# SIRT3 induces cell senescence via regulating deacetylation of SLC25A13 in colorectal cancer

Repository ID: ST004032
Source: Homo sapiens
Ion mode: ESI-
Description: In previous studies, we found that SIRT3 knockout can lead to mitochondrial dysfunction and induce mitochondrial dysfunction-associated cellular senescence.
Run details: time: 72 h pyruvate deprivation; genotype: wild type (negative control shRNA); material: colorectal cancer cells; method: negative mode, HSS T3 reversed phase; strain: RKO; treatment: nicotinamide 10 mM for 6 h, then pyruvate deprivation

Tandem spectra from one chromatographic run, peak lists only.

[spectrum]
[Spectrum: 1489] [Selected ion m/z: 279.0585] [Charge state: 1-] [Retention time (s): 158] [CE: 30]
- 128.0334 100
- 134.0215 17
- 279.0586 14

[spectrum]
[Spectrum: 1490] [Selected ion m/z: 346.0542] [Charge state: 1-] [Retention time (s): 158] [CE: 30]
- 78.9572 100
- 96.9677 35
- 128.0334 5
- 134.0453 7
- 135.0294 6
- 150.9781 5
- 210.9997 7
- 217.9297 8
- 346.0544 36

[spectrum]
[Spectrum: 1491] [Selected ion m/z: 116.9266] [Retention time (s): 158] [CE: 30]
- 59.0121 2
- 72.0073 2
- 73.0277 36
- 74.0230 4
- 99.0069 4
- 99.9239 14
- 116.9267 100

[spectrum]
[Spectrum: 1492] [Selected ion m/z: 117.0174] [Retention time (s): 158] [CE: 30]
- 72.0072 6
- 73.0277 100
- 74.0229 11
- 99.0070 8
- 99.9239 37
- 100.9240 5
- 117.0174 24

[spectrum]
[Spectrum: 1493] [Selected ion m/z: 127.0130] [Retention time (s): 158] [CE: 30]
- 54.0696 13
- 65.9257 12
- 82.0281 100
- 127.0127 13

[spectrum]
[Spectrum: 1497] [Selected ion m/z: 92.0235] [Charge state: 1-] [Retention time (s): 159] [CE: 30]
- 65.0127 21
- 67.5054 6
- 67.5095 7
- 92.0235 100

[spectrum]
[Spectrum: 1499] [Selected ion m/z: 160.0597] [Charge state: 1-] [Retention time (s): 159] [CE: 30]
- 59.0121 6
- 70.0280 18
- 72.0437 8
- 73.0277 5
- 74.0229 100
- 85.0277 5
- 98.0229 26
- 116.0334 37
- 160.0596 13

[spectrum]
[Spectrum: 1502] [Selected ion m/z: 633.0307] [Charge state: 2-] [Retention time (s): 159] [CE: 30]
- 272.9563 24
- 282.0374 24
- 326.0415 42
- 328.0571 38
- 384.9828 44
- 456.9126 30
- 606.0718 100
- 607.0753 24
- 658.9833 91
- 659.9869 41

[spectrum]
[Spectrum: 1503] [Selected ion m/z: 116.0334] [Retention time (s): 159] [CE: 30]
- 59.0122 5
- 72.0436 4
- 73.0277 100
- 74.0229 8
- 88.0385 4
- 98.0228 5
- 99.0070 10
- 99.9239 36
- 116.0334 14

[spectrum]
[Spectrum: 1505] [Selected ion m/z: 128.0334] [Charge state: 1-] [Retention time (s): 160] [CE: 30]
- 82.0279 1
- 84.0434 1
- 87.0818 1
- 128.0334 100

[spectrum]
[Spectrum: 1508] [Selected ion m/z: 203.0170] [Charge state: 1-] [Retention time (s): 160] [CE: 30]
- 135.0294 100

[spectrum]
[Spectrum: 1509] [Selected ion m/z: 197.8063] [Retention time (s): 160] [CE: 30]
- 61.9866 5
- 103.9183 10
- 141.9105 5
- 160.8403 32
- 162.8373 86
- 197.8064 100

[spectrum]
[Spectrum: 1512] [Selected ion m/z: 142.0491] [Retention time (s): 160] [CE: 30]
- 99.0433 10
- 99.0793 7
- 101.1099 4
- 142.0491 100

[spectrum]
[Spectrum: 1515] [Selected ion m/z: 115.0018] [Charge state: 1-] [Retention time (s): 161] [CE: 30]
- 71.0121 100
- 71.0482 5
- 72.0434 5
- 74.0229 26
- 88.0384 12
- 97.9297 5
- 98.0227 16
- 99.9236 11
- 115.0018 17

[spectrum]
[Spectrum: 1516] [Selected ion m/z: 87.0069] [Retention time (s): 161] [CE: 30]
- 59.0120 3
- 63.8562 2
- 68.0407 2
- 68.4368 11
- 87.0069 100

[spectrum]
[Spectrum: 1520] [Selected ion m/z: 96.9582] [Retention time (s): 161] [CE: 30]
- 78.9572 100
- 96.9582 43

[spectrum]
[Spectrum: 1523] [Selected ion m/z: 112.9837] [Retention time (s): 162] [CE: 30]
- 68.9939 100
- 69.0329 14
- 85.0277 12
- 112.9837 6

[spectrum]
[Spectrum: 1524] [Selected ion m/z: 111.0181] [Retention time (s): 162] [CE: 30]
- 66.9915 1
- 67.0172 1
- 67.0283 1
- 68.0122 1
- 70.0276 1
- 78.9569 1
- 83.0120 1
- 83.0484 1
- 89.9006 1
- 111.0181 100

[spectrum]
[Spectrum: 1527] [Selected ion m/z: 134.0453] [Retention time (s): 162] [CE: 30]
- 92.0235 100

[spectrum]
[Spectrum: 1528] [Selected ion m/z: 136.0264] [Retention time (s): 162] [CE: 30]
- 92.0236 38
- 93.0205 23
- 93.0268 100
- 93.0326 15

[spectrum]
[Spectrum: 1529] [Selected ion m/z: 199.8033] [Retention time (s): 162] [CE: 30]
- 61.9866 13
- 88.9863 6
- 103.9183 5
- 110.9681 13
- 143.9077 3
- 162.8373 61
- 164.8344 53
- 199.8034 100

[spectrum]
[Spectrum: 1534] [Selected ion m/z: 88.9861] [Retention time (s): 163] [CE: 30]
- 60.9914 100
- 71.0120 13
- 87.0070 15
- 88.9862 67

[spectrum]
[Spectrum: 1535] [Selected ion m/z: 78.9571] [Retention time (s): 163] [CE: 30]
- 63.9607 2
- 78.9572 100

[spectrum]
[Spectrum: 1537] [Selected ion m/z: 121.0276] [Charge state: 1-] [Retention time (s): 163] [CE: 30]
- 61.9866 3
- 66.0330 1
- 94.0279 19
- 108.0198 1
- 121.0276 100

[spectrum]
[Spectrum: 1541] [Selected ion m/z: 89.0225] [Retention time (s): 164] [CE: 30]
- 59.0120 1
- 60.9913 19
- 71.0120 3
- 87.0070 2
- 89.0225 100

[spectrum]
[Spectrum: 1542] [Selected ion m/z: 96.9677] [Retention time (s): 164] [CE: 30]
- 78.9572 100
- 96.9678 20

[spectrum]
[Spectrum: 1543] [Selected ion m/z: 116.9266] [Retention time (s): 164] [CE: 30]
- 73.0277 94
- 74.0229 4
- 99.0069 9
- 99.9239 13
- 116.9266 100

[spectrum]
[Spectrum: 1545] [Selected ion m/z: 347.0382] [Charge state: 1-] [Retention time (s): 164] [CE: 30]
- 78.9572 100
- 96.9677 44
- 135.0294 15
- 150.9783 6
- 210.9995 9
- 347.0375 55

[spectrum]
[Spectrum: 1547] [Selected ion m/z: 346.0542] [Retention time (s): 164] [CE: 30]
- 78.9572 100
- 96.9678 40
- 134.0453 4
- 135.0294 9
- 150.9785 5
- 210.9997 8
- 346.0544 30

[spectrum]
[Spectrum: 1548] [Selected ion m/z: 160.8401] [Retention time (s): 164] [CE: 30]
- 59.0121 13
- 71.0120 7
- 73.0276 12
- 83.0118 3
- 85.0276 13
- 89.0224 3
- 115.9186 3
- 118.0279 3
- 131.0332 9
- 160.8403 100
